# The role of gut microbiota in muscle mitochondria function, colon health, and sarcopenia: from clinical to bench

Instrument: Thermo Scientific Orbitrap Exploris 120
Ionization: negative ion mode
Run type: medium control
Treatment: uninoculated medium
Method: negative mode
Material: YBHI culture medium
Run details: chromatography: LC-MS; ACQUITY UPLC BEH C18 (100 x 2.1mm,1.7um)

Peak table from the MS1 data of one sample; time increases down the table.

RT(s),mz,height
98,235.0,6.9e5
98,251.1,4.4e5
98,154.1,2.1e5
98,1050.7,1.9e5
99,147.1,2.9e6
99,836.0,4.2e5
99,764.7,1.9e5
99,944.5,4.9e5
99,694.7,3.3e5
99,785.0,2.5e5
99,946.5,2.4e5
99,209.0,2.0e5
99,932.3,1.6e5
100,1014.0,2.9e5
100,872.7,2.8e5
100,873.3,2.8e5
100,784.3,2.4e5
100,498.3,2.4e5
100,891.0,1.9e5
100,905.3,1.4e5
101,157.0,1.2e6
101,837.3,4.2e5
101,943.0,4.0e5
101,838.7,3.6e5
101,839.3,3.5e5
101,891.5,2.4e5
101,1106.0,2.3e5
101,802.7,2.2e5
101,1104.5,2.0e5
101,892.0,1.9e5
101,948.0,1.6e5
101,903.3,1.5e5
101,334.1,3.5e5
101,1054.0,2.8e5
101,1186.5,1.8e5
101,1011.3,1.7e5
101,925.0,1.6e5
101,786.0,1.6e5
101,698.0,1.5e5
101,692.7,1.5e5
